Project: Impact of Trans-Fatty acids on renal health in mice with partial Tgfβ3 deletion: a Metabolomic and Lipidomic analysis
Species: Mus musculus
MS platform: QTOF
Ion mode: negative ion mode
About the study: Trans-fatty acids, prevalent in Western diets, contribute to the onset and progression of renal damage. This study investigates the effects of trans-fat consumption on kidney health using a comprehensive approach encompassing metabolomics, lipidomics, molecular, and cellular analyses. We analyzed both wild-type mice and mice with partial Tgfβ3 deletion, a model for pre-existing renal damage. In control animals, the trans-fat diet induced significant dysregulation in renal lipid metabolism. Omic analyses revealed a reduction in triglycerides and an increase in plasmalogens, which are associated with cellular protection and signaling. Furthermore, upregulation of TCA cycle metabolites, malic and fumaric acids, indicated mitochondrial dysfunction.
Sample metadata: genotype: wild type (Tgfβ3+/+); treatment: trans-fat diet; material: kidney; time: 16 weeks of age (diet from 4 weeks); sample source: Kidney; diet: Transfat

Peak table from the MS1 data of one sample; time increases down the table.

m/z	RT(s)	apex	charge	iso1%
867.519	754	3.1e3	-	-
829.096	754	2.8e3	-	-
952.530	754	2.7e3	-	-
915.475	754	2.6e3	-	-
848.492	754	1.1e3	-	-
1087.499	754	1.0e3	-	-
880.516	754	9.6e2	-	-
831.509	755	1.9e3	-	-
805.523	755	1.9e3	-	-
533.022	755	1.9e3	-	-
430.006	755	1.3e3	-	-
889.497	755	1.0e3	-	-
123.005	755	9.2e2	-	-
606.040	756	3.2e3	-	-
961.480	756	2.2e3	-	-
681.059	756	1.9e3	-	-
256.953	756	1.2e3	-	-
1051.449	756	1.2e3	1	56
899.498	756	1.0e3	-	-
897.492	757	1.2e3	-	-
754.077	758	2.7e3	1	65
1014.499	758	1.2e3	-	-
843.516	759	3.2e3	-	-
1028.462	759	1.4e3	-	-
1045.935	760	3.3e3	-	-
807.506	761	3.0e3	-	-
243.890	761	1.1e3	-	-
264.966	764	3.5e3	-	-
143.898	764	1.2e3	-	-
244.973	764	9.8e2	-	-
808.510	765	1.8e3	-	-
352.854	765	1.3e3	-	-
534.020	767	1.3e3	-	-
822.538	771	3.0e3	1	43
805.481	771	9.6e2	-	-
743.486	773	1.4e3	-	-
420.843	773	9.2e2	-	-
288.936	774	9.7e2	-	-
68.996	774	9.0e2	-	-
294.994	775	3.8e3	-	-
